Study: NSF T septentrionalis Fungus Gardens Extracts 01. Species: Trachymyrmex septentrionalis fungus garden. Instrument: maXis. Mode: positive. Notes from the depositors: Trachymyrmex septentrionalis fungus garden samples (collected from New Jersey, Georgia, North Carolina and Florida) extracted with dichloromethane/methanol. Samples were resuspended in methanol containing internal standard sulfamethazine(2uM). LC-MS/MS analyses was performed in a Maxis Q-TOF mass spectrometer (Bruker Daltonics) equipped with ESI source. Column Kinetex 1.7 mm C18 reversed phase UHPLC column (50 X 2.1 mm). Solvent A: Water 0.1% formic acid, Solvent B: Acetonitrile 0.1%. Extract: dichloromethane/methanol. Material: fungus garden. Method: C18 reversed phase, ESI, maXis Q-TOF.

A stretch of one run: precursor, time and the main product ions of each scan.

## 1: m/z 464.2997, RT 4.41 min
161.1339	5
195.1195	5
198.1026	5
199.0655	8
207.1729	6
209.1287	5
210.1223	5
245.2206	5
250.1514	5
253.1618	6
255.2091	7
271.1288	5
296.1693	6
306.1252	6
309.1612	5
351.1987	6
374.2595	6
391.1644	7
430.3005	5
436.3081	5
449.2970	5
464.2995	100

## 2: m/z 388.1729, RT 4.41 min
177.0872	100
196.1204	13
213.1330	12
234.1463	13
235.0452	21
241.0900	15
249.1475	13
250.0543	12
255.1417	18
261.2163	12
270.1419	19
281.1158	15
285.1802	18
291.1742	13
306.1429	24
313.2191	14
335.1123	14
337.1085	13
349.0143	16
354.0732	13
385.3135	13
388.1753	56

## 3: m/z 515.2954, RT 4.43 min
191.1425	48
203.1037	43
215.1409	39
225.1588	35
233.1550	93
267.1589	58
269.1834	37
281.1362	33
293.1488	33
401.2808	34
419.2996	50
437.3101	43
447.2820	39
455.3181	35
463.2765	44
465.2990	100
481.2640	44
483.3122	44
497.2798	35
501.3200	82
513.2843	56
515.3002	51

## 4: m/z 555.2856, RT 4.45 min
184.0792	11
187.1481	12
208.0226	10
229.1437	11
241.1862	14
275.1226	13
304.1519	11
311.0328	11
336.2228	10
371.1272	10
399.2722	12
433.2752	16
469.2538	18
503.7556	10
513.3337	10
527.2864	11
535.3363	15
539.2671	11
553.2895	12
553.3209	15
553.3644	16
555.2789	100

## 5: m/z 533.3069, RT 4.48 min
175.1484	42
187.1506	61
191.1409	28
203.1053	33
203.1425	37
217.1544	31
229.1212	35
232.1033	36
233.1142	43
246.1299	28
253.1591	34
267.1570	41
417.2642	30
469.2884	58
471.3087	33
479.2790	34
499.3027	34
515.2988	100
517.3078	51
531.2776	32
531.3530	38
533.3080	53

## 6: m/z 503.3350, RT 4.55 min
185.1306	27
191.1037	35
199.1479	32
203.1435	51
205.1647	41
217.1612	31
231.1380	27
233.1546	40
235.1116	21
249.1351	24
251.1634	23
315.1879	27
385.1882	21
407.1811	24
421.3126	28
423.3107	23
439.3162	47
441.2689	21
457.3121	31
485.3249	35
501.3244	57
503.3326	100

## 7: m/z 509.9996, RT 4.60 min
191.1435	95
239.1726	87
245.1499	69
269.0762	69
291.2220	64
297.1937	69
308.1171	61
321.1202	70
326.0814	64
364.1475	62
383.2862	80
387.2434	78
393.2986	64
405.2825	81
407.2537	68
429.3137	69
435.2823	85
453.2953	95
461.1689	77
472.3069	66
489.4852	78
507.2789	100

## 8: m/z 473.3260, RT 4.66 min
183.1151	48
185.0635	49
185.0979	51
195.1210	65
211.1462	58
223.1494	72
228.1470	49
241.1523	61
241.1775	85
269.1924	69
277.1895	66
285.1441	47
311.2059	49
320.1707	47
391.1681	64
400.2502	54
427.2856	76
437.3079	66
453.2986	58
455.3180	58
457.3147	61
471.3056	100

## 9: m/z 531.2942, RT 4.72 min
199.0548	22
201.1260	23
241.1576	23
273.1837	21
319.1046	20
325.2172	25
381.2071	19
393.2150	29
403.2599	20
405.2487	24
431.2533	21
449.2775	28
477.2745	34
483.2821	24
495.2794	32
497.2920	22
499.3222	26
511.3009	23
513.2829	56
529.2739	24
529.3184	46
531.2919	100

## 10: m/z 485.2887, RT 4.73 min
171.1128	46
187.1499	51
195.1141	45
197.1307	48
229.1653	56
230.1547	44
233.1520	66
249.1488	75
267.0838	38
267.1584	98
283.1630	47
287.1616	43
299.1571	43
411.3279	41
449.2623	45
451.3162	57
467.3162	48
468.2742	44
469.3250	100
482.3102	39
483.2906	60
485.2954	61

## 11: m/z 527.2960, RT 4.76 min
199.1071	24
218.1270	15
223.0649	21
236.0465	15
236.1473	24
245.0911	15
263.1271	29
267.1510	17
392.2882	15
395.4858	17
420.2532	17
455.1476	15
463.2094	15
471.2824	18
483.2905	15
485.3179	19
486.2916	16
501.3074	15
513.2586	15
524.3187	16
525.2952	53
527.3009	100

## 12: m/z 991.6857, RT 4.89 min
187.1514	22
201.1643	23
203.1806	21
205.1545	18
247.1732	14
249.1466	15
405.3166	100
406.3122	16
423.3203	25
433.3107	20
441.3356	30
443.3343	16
451.3186	96
452.3193	22
469.3378	66
470.3291	27
487.3366	23
489.3223	23
501.3203	21
503.3375	23
732.6520	15
922.0241	14

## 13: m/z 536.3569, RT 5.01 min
173.1319	58
183.1165	31
184.0707	68
185.1326	100
187.1510	29
214.1332	41
217.1597	42
237.1611	38
251.1765	58
267.1570	57
269.1103	29
269.1852	45
361.2370	40
369.2407	32
421.3078	37
447.3029	33
454.3020	31
471.3028	99
483.3177	31
517.2837	30
517.3078	34
534.3536	75

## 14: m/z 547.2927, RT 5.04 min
223.1400	21
228.2217	22
269.1628	24
301.1827	25
329.1726	21
352.1898	21
375.2116	29
376.2493	33
405.2490	32
407.2583	24
409.2725	26
440.3053	24
451.2841	24
456.2784	24
467.2763	55
475.2790	23
485.2863	100
486.2890	35
499.2706	22
513.2947	24
527.2956	29
545.3004	43

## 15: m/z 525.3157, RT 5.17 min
175.1100	6
184.0711	5
191.1053	6
211.1355	7
212.1473	9
216.1490	9
220.1933	8
270.0930	6
327.1244	6
342.1607	6
348.1458	6
393.8324	6
399.2319	10
404.1695	6
405.3140	7
459.3070	7
486.3316	6
509.3483	8
511.2866	9
523.2291	7
523.3193	13
525.3170	100

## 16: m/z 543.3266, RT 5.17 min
171.1158	11
201.1605	16
203.1613	12
209.0794	13
217.1192	17
235.1609	13
305.1693	11
313.0422	12
365.0385	11
365.0650	16
421.2527	11
437.1327	13
484.3152	16
513.2669	12
523.3051	17
524.2292	11
525.3207	100
526.3190	46
527.3445	29
528.3288	12
541.3026	45
543.3313	79

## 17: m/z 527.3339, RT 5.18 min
179.0829	4
184.0745	14
205.1557	4
209.1292	4
215.1504	5
227.1386	5
235.1336	3
245.0927	3
245.1272	5
311.1690	6
356.2329	4
379.1863	4
391.2455	5
478.7584	4
480.2098	3
484.3445	6
493.2727	4
509.1223	4
509.3034	5
510.2535	4
525.3175	40
527.3340	100

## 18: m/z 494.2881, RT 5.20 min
174.0265	19
189.1650	27
195.1105	29
207.1178	19
243.2061	31
260.1540	18
266.2128	18
300.1952	19
303.0521	22
305.1487	20
313.2099	30
335.2561	100
336.2603	27
355.2639	50
371.1516	19
395.1773	19
395.2803	25
413.3134	31
421.3039	31
437.3285	26
443.2414	19
446.2829	21

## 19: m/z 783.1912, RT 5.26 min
184.0736	40
205.1246	14
239.1761	13
287.0551	100
305.1736	14
309.1013	13
333.0991	17
356.1061	14
365.2527	14
374.6898	13
377.4650	13
397.3178	15
403.2638	14
428.2135	13
492.0729	15
497.1460	27
499.3278	21
525.7245	13
531.2574	14
577.2971	15
781.3139	15
781.4274	16

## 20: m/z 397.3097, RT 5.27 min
184.0748	44
185.0923	22
187.1121	36
191.1096	100
197.1365	38
203.1771	82
209.1289	27
224.1600	22
227.1450	26
233.1163	24
241.1602	23
242.1615	38
245.2258	35
253.1930	29
259.1700	32
273.1878	32
277.1920	23
285.1891	28
345.2162	23
369.3147	38
379.2913	34
395.2128	29

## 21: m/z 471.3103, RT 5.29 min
183.1135	46
184.0791	40
187.1440	56
189.1608	78
197.1275	46
199.1466	36
201.1578	62
219.1754	46
227.1449	36
235.1730	38
239.1420	38
243.1382	33
247.1687	42
257.1558	34
283.2000	31
407.2882	32
408.2904	35
453.2967	86
454.3053	33
455.3262	45
455.3571	35
471.3146	100

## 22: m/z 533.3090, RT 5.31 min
184.0733	100
205.1559	19
207.1370	20
217.1166	17
233.1535	15
241.1270	15
251.1619	17
285.1690	15
395.2299	20
396.2260	16
405.2860	14
413.2343	21
422.2786	24
425.2929	15
469.2991	22
485.2766	15
499.3025	17
500.3143	14
518.3227	15
530.3607	17
531.3266	24
533.3020	14

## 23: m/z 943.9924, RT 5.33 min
184.0670	16
198.1099	11
235.0877	11
331.2408	11
367.0558	11
370.1589	15
381.1560	14
409.1618	100
410.1644	36
426.1348	11
443.3441	17
453.2803	12
500.2378	15
555.2521	17
565.2747	13
665.2742	13
669.3083	14
754.4104	11
881.5500	12
939.3864	11
939.5439	11
943.9955	47

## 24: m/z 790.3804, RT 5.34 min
184.0730	13
184.1047	6
232.1429	5
249.1141	5
259.1294	6
267.1230	32
268.1295	4
281.1013	8
309.1990	5
369.1744	9
387.1791	100
388.1823	32
407.2092	5
409.1601	56
413.1755	5
436.2872	5
473.0626	5
476.2718	4
526.2863	5
640.7024	5
740.3874	4
774.4556	7

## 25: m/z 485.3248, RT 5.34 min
184.0696	26
185.1302	37
202.1634	32
215.1414	26
217.1103	17
219.1391	22
230.1608	17
231.1138	21
243.1889	18
249.1577	23
339.2406	21
365.2561	20
367.1388	18
385.2761	19
389.2425	18
403.2995	24
405.2894	25
416.2404	18
449.3068	18
467.2668	20
469.3301	29
485.3250	100

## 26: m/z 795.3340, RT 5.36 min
184.0721	25
191.0731	11
243.0516	10
267.1372	11
296.1878	10
325.1590	10
359.1376	13
387.1835	11
409.1588	100
409.2431	11
410.1645	50
411.1626	13
420.0568	10
431.1182	16
449.2129	12
455.0416	12
457.3191	10
519.7953	13
522.7062	12
647.1107	10
653.1996	12
685.3200	11

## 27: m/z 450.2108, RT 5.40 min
188.1420	31
194.0886	9
197.1295	8
210.1260	15
251.1799	16
254.1615	10
269.0060	9
299.2408	9
318.2373	11
327.1561	8
330.1725	44
348.1577	9
350.7372	10
351.1431	8
387.3098	10
390.1892	100
391.1852	23
396.3056	8
404.1945	9
407.2475	12
431.2370	8
450.2145	45

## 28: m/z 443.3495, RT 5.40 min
175.1140	17
175.1496	14
188.1422	100
189.1467	28
195.1156	13
202.0964	14
203.1415	14
206.1502	18
209.0787	17
219.1420	16
221.1168	13
267.1390	15
267.1792	14
268.1823	13
270.2038	16
280.2000	15
312.0699	13
342.2059	14
350.1637	19
357.0250	13
379.3281	15
440.2395	14

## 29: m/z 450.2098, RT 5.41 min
184.0809	6
188.1442	72
193.0525	7
205.1581	6
206.1583	10
210.1414	6
215.1434	8
228.1519	6
235.1739	7
237.1606	8
270.1440	19
279.1691	7
285.1327	6
287.2023	7
325.2505	5
330.1660	71
331.1814	9
360.2235	5
390.1876	100
391.1981	24
405.2585	5
450.2082	60

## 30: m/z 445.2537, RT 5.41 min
181.0835	8
188.1431	100
194.1084	11
195.1583	7
205.1623	8
206.1520	15
210.1344	7
226.1025	7
234.0646	9
242.1667	9
255.1693	9
259.0813	10
261.1411	7
266.2071	7
273.1439	12
282.2100	11
294.1875	7
359.0282	8
364.2665	8
382.9980	7
383.2849	14
443.1638	9

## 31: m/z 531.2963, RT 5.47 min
184.0729	100
205.1230	13
217.1606	27
221.1877	15
245.1357	13
247.1306	17
279.1587	13
288.2072	15
299.1793	13
310.1400	13
312.1854	15
318.9170	21
345.1063	16
382.2939	14
426.7155	14
449.2573	16
459.3147	21
469.2636	21
497.2879	19
511.3170	14
528.2551	17
528.3531	17

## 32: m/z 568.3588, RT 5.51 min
184.0721	100
185.0799	11
197.1537	10
203.1103	8
235.1358	8
269.0702	10
293.1104	9
307.1346	9
351.2475	10
365.2720	12
367.2337	8
388.0970	7
413.1075	8
437.1293	8
464.2960	12
494.2838	8
501.2838	7
524.2720	8
527.0750	8
531.8987	8
553.3210	7
565.3314	9

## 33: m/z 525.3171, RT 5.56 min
184.0762	23
190.1216	32
211.1288	23
247.0903	23
252.1646	20
263.1316	20
281.1493	21
315.1614	21
353.2592	40
377.0477	20
397.1527	24
401.2318	21
411.2719	20
414.0465	21
425.3402	22
481.3211	61
482.3361	32
483.3372	29
497.2845	23
502.2671	22
523.3038	57
525.3152	100

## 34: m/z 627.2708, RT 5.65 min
184.0796	21
185.1306	28
245.1521	43
347.1448	18
447.1923	22
450.3042	22
479.2849	39
505.2499	30
507.2203	32
508.2281	19
523.2622	34
524.2692	22
540.2751	26
567.2390	85
568.2693	22
569.2701	21
581.2777	20
584.3212	20
594.2866	18
609.2880	21
610.2669	24
627.2617	100

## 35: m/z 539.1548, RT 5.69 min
184.0743	100
185.0780	24
186.0735	15
206.1576	16
214.1527	24
215.1622	19
225.0932	17
240.1039	28
244.0725	16
247.1319	19
296.1654	21
297.1634	18
416.2038	63
440.0662	15
441.2914	15
476.2229	39
481.2779	18
493.2847	20
536.2507	23
536.3648	18
537.2439	27
537.3376	15

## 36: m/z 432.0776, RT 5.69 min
175.1541	16
191.1424	13
209.0109	14
219.1382	13
239.1819	19
261.1608	16
261.8929	16
262.2239	12
269.1556	14
270.0347	15
304.0281	14
324.9989	28
343.0164	33
346.1799	13
357.1389	13
361.0256	75
365.0091	13
379.0306	100
380.0375	17
386.2751	14
404.1907	28
429.2894	18

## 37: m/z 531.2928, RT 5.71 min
187.1475	48
189.1160	20
199.1416	21
214.1608	100
221.1414	21
233.1533	21
263.1288	21
263.2094	22
265.1832	26
309.1021	24
328.1975	22
345.1732	20
372.1666	20
398.9344	29
422.3296	22
485.2935	21
486.4275	28
487.3116	20
491.2544	20
517.2853	20
529.2885	39
529.3120	47

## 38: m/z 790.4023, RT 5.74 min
184.0788	8
227.0478	8
241.1346	6
244.1809	6
261.1432	6
331.1308	45
387.1937	100
388.1928	10
403.2372	6
405.1891	6
409.1738	17
415.2398	6
456.1196	6
530.6896	6
558.3478	6
581.4552	5
582.2087	6
596.2593	6
751.3759	6
770.4755	6
772.4949	6
787.3114	6

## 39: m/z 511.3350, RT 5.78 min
174.1308	7
184.0759	8
213.0816	5
233.1667	5
237.0829	6
254.0926	7
274.1808	6
289.1613	5
293.1093	6
295.1839	5
296.2084	5
348.7060	6
367.2447	6
381.2827	9
421.2288	5
451.2764	5
454.9408	6
467.2956	5
467.3383	8
480.5715	5
509.3145	15
511.3325	100

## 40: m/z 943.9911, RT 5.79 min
191.1892	14
201.1633	17
205.1610	35
223.1658	17
247.1637	37
299.1671	15
395.4756	17
407.3427	25
408.3395	15
409.3243	14
425.3481	18
435.3307	25
437.1916	100
438.1916	26
453.1929	16
453.3404	17
471.3494	15
478.2299	15
486.1075	15
503.3516	16
511.3415	26
943.9883	36

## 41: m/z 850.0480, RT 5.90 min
184.0707	12
191.1416	3
295.2307	5
345.2020	4
345.2318	4
351.1830	5
367.2018	4
395.0173	4
459.3046	4
469.3201	4
508.2522	3
517.3242	4
535.3112	3
539.2610	4
591.2834	3
610.3130	4
654.3141	3
748.8434	4
768.0015	4
800.2076	3
808.0008	100
809.0010	17

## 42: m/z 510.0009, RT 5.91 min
199.1017	15
207.0632	15
211.0584	15
241.1470	24
251.0934	16
271.0634	19
271.1688	44
275.1991	16
287.1613	21
368.2145	22
423.2332	24
442.3448	14
443.3369	18
451.4919	22
455.2723	15
455.3259	17
457.3176	21
480.5041	15
490.3446	16
493.2749	17
507.3080	100
508.3080	63

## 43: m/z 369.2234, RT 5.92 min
175.1595	13
187.1413	18
188.0777	17
195.0300	15
201.9503	14
211.1510	17
217.1159	14
242.1964	14
261.1566	14
273.0513	16
273.1031	19
285.2929	13
289.1146	14
295.0998	18
298.0786	18
327.1414	15
331.2194	14
336.1182	14
337.1943	100
339.2026	14
353.1616	13
367.3859	18

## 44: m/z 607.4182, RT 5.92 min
211.0558	6
211.1214	6
239.1099	7
249.1152	7
262.0795	6
266.1365	7
267.1722	6
269.1856	14
287.1988	6
351.1483	6
367.3160	7
375.0497	7
376.1326	6
409.3436	31
426.3445	9
427.3541	100
429.3655	9
461.2483	7
472.0776	7
498.7564	7
568.8365	9
605.2996	8

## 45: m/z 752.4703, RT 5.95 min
184.0726	100
185.0729	16
205.1199	11
210.1098	15
212.1993	10
274.9211	10
337.2492	19
392.1530	11
430.3264	20
473.2814	13
579.3345	13
599.7321	10
607.2894	11
629.0338	12
634.2964	12
654.2402	12
693.3071	37
694.3235	16
700.4075	10
711.9634	16
720.4462	29
720.5075	11

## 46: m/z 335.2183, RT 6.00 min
183.1174	9
189.0915	11
203.1423	8
213.0607	9
225.1682	4
243.9737	12
254.0982	8
256.2627	11
261.1838	100
262.1969	7
273.2224	7
291.2295	15
299.1103	7
304.0952	9
309.1303	11
325.1113	8
326.0072	8
333.2068	8

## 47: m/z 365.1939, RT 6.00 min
185.0762	7
228.9828	7
249.0617	6
265.1806	6
270.0865	12
276.1006	11
284.3031	9
314.2416	6
320.1524	9
326.9717	9
341.2229	5
345.2707	5
350.2231	6
363.1741	9
363.2523	5
365.1956	100

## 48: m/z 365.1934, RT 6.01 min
227.0501	7
233.0668	13
239.8614	11
245.1012	14
246.1179	10
252.1504	15
259.0418	11
261.0999	11
265.2175	10
269.1904	10
275.1402	18
284.2870	6
290.0754	11
297.0788	11
300.0072	10
309.0023	18
319.1833	15
337.1937	15
340.2180	21
363.1864	7
363.2152	15
365.1965	100

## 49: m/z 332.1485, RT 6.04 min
171.1142	13
177.0486	5
181.1022	11
194.1944	15
210.8109	16
211.1461	4
222.0920	20
236.0248	5
248.0842	10
258.1552	6
267.0511	23
268.2609	38
269.2660	100
271.1268	12
284.0286	10
286.1841	13
287.1342	13
325.1261	12

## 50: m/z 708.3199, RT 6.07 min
184.0753	16
215.1432	3
266.1910	10
267.1934	4
323.1313	4
334.1807	3
337.1149	5
338.1136	5
348.1840	3
381.1298	15
381.2582	3
415.2477	4
451.1783	3
460.6806	4
528.2557	6
579.3080	5
588.2842	20
589.2866	6
590.2832	3
648.2954	51
649.2993	20
708.3165	100

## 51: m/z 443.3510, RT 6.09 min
185.1354	21
191.1064	54
209.1350	24
211.1462	27
215.1448	20
227.1453	21
231.2077	21
237.1630	24
252.1882	19
269.1923	34
271.1726	19
273.2594	31
285.1851	100
286.1876	35
287.2010	39
297.2187	28
341.2405	22
389.3235	20
407.3273	42
425.3398	58
426.3443	21
443.3554	90

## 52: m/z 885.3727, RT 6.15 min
283.1773	4
324.2002	4
334.1511	5
384.2155	7
397.2147	5
427.0504	6
465.2211	6
490.3604	4
514.2395	6
643.4348	5
693.4005	4
705.3214	5
714.8819	6
753.7023	5
761.2966	5
765.3121	5
825.3521	45
826.3537	15
828.3488	6
883.4610	5
883.5473	5
885.3674	100

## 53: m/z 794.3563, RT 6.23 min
184.0707	12
185.0790	3
292.2044	7
293.2058	3
336.1823	2
352.2206	4
465.2949	3
509.1761	3
542.3061	2
554.2764	3
558.1901	3
575.6629	2
584.3030	3
614.2881	6
674.3144	14
675.3050	3
734.3375	43
735.3376	13
735.4108	3
736.3571	3
737.3350	3
794.3571	100

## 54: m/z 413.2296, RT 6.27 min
173.1342	11
184.0694	9
209.1266	12
223.1180	10
228.1036	9
235.1463	10
239.1706	13
258.0866	10
261.2563	18
268.1750	12
314.0163	10
317.1527	9
321.2454	12
323.2100	9
335.1592	14
337.1608	10
359.1204	12
359.2485	11
374.2226	10
395.2843	13
411.2276	19
413.2271	100

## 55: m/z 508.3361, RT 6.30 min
184.0731	100
214.1284	17
217.0892	19
219.1111	21
219.1344	19
233.1547	19
253.1622	23
255.0864	31
276.1805	17
308.9662	30
355.2306	18
397.3234	19
406.2244	21
417.2843	20
418.2373	28
432.2051	18
441.2245	20
441.3391	33
477.2815	23
483.2222	20
488.3768	19
489.3106	18

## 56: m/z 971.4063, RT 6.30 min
184.0761	11
271.1673	6
349.2127	8
365.3293	5
409.2316	6
459.2675	6
463.5049	7
478.2967	6
493.1079	6
518.1896	6
574.3703	5
701.1994	6
703.8263	5
786.1842	5
851.3670	9
852.3804	5
911.3842	21
912.4036	12
934.5740	6
969.4185	6
969.5140	6
971.4086	100

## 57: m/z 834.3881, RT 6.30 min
257.1971	10
265.1937	8
309.0585	10
365.2281	9
371.1820	8
433.1923	10
466.1207	8
505.3545	12
604.3420	10
632.3372	8
638.2827	10
655.3135	10
665.2465	12
667.2776	9
691.3759	9
698.2137	9
714.3481	13
774.3668	44
775.3757	14
776.1683	9
807.9990	13
834.3896	100

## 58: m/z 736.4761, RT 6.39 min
184.0728	100
186.0847	6
191.1471	3
193.1265	4
203.1254	3
231.0968	3
270.1337	3
307.2047	3
357.1515	3
365.2198	4
379.2022	3
403.2493	5
442.2239	4
447.2254	3
467.2790	4
496.1941	3
572.1463	3
578.2340	4
593.2504	3
686.4374	12
687.4391	4
707.3103	4

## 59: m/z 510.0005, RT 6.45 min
184.0864	70
186.1027	43
210.0962	53
217.1061	44
219.1157	42
225.0790	39
243.0989	45
245.2263	47
267.1628	41
310.0627	51
339.9771	86
349.2480	46
386.4749	43
424.4576	40
446.2875	42
446.7729	43
467.3120	49
475.2740	49
478.3750	41
503.3142	41
507.3007	100
508.3372	67

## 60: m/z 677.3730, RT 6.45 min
179.1392	6
184.0754	14
205.1592	5
207.0691	5
245.0546	5
289.1833	5
307.1364	6
350.1902	5
350.2578	5
351.2367	7
362.1413	6
366.1454	5
374.0491	6
395.2098	7
405.1659	5
501.3477	5
515.3200	9
555.3016	6
674.2852	6
674.4260	9
675.3644	13
677.3699	100

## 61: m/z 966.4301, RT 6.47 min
184.0729	4
343.2199	3
379.2703	4
386.7137	4
404.2607	3
445.1714	3
471.2662	3
478.7456	3
495.3665	4
531.4005	3
570.3421	4
583.2281	4
601.2245	4
654.7298	3
745.8539	5
846.3751	6
906.3995	16
907.4011	8
908.3913	3
964.5659	5
964.6440	3
966.4307	100

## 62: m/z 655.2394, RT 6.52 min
481.1816	16
495.2115	15
496.2096	11
523.1945	17
523.2346	17
524.2330	10
533.2205	29
534.2233	13
551.2235	15
552.2352	14
567.2168	21
568.2275	100
569.2353	27
577.2131	18
578.2058	14
579.2235	9
595.2155	70
596.2310	32
611.2428	10
637.2306	46
639.2776	16
655.2373	77

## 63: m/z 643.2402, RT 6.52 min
239.1522	25
447.3102	18
453.2207	19
459.2417	20
540.2310	25
549.2557	24
554.2881	33
555.2841	26
556.2321	57
556.3000	18
557.2398	36
558.2352	20
581.2751	100
582.2852	46
583.2128	26
584.2274	30
585.2200	21
609.2731	96
610.2711	25
625.2206	46
641.2894	47
643.2402	62
